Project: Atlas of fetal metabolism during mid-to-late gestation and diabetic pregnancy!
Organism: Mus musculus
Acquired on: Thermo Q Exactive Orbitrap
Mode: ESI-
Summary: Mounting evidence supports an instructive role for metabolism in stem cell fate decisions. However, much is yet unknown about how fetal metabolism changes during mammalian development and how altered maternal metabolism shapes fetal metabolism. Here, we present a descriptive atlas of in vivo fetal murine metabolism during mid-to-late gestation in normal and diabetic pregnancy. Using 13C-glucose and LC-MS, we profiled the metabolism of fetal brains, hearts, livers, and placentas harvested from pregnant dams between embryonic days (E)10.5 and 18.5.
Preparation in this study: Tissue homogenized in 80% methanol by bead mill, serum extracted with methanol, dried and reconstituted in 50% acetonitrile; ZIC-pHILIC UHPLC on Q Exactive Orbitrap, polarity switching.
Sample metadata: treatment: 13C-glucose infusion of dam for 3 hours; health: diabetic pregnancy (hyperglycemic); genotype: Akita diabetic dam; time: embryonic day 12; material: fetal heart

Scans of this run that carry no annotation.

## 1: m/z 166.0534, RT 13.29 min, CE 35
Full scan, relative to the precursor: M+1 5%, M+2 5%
strong (>30%): 79.956 166.053
weak (<5%): 80.964 122.031

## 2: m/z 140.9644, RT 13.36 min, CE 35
strong (>30%): 74.992
weak (<5%): 140.964

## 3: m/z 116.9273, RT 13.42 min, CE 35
strong (>30%): 116.927
medium (5-30%): 60.992 72.968 73.028 99.924
weak (<5%): 71.049 74.989 74.992 90.970

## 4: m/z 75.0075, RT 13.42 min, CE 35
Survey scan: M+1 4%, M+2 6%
strong (>30%): 75.007
weak (<5%): 53.677 67.481 72.992 73.028

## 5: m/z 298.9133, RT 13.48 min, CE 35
strong (>30%): 280.903
medium (5-30%): 214.913 232.923 298.913
weak (<5%): 171.841 280.876

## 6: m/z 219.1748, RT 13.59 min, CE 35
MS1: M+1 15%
strong (>30%): 219.175
weak (<5%): 78.958

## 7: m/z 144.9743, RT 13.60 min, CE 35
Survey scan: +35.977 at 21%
strong (>30%): 56.994
medium (5-30%): 60.992 83.049 100.984 101.059
weak (<5%): 74.963 126.923 142.141

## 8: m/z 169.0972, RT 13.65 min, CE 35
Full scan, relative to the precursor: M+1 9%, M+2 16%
strong (>30%): 169.097
medium (5-30%): 71.012 125.096 150.937

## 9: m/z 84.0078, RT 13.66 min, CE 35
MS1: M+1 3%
strong (>30%): 51.872 54.215 56.932 64.341 80.702

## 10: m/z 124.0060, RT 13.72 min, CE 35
strong (>30%): 86.071 93.888 124.006
medium (5-30%): 53.908

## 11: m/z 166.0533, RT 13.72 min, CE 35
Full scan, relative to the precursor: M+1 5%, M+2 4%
strong (>30%): 79.956 166.053
weak (<5%): 80.964 122.031

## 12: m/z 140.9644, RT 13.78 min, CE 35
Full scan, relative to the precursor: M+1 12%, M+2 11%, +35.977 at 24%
strong (>30%): 74.992
weak (<5%): 56.994 140.964
